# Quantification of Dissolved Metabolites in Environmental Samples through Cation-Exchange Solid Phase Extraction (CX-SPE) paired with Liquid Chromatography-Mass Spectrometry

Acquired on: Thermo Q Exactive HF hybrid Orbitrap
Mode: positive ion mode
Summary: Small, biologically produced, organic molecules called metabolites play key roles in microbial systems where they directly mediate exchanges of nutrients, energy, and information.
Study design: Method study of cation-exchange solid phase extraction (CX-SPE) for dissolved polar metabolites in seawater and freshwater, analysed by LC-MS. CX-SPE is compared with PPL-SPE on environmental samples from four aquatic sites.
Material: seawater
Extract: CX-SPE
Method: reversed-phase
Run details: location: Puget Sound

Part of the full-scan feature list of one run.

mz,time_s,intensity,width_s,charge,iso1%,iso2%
119.045,44,4.2e5,3,-,-,-
208.118,44,4.0e5,3,-,-,-
202.014,44,3.9e5,6,-,-,-
219.098,44,3.8e5,3,-,-,-
206.102,44,3.3e5,4,-,-,-
202.108,44,3.3e5,4,-,-,-
231.098,44,3.0e5,4,-,-,-
127.087,44,2.7e5,2,-,-,-
187.071,44,2.7e5,4,-,-,-
204.087,44,2.7e5,4,-,-,-
218.102,44,2.4e5,4,-,-,-
200.103,44,2.2e5,5,-,-,-
144.066,44,2.2e5,4,-,-,-
189.087,44,2.1e5,5,-,-,-
535.146,44,2.1e5,2,-,-,-
119.084,44,2.1e5,3,-,-,-
205.082,44,1.8e5,3,-,-,-
134.045,44,1.7e5,4,-,-,-
249.108,44,1.6e5,3,-,-,-
530.191,44,1.6e5,2,-,-,-
142.098,44,1.5e5,3,-,-,-
234.097,44,1.4e5,4,-,-,-
246.006,44,1.4e5,2,-,-,-
204.098,44,1.4e5,6,-,-,-
191.066,44,1.3e5,3,-,-,-
260.124,44,1.1e5,4,-,-,-
190.071,44,1.1e5,5,-,-,-
277.965,44,1.0e5,3,-,-,-
103.087,44,9.8e4,2,-,-,-
154.072,44,3.6e5,2,-,-,-
245.113,44,3.5e5,5,-,-,-
391.284,44,2.9e5,6,1,36,-
171.113,44,2.7e5,3,-,-,-
180.989,44,2.5e5,2,-,-,-
261.108,44,2.3e5,2,-,-,-
174.088,44,2.0e5,6,-,-,-
203.009,44,1.9e5,3,-,-,-
243.109,44,1.8e5,3,-,-,-
230.077,44,1.7e5,6,-,-,-
230.114,44,1.7e5,4,-,-,-
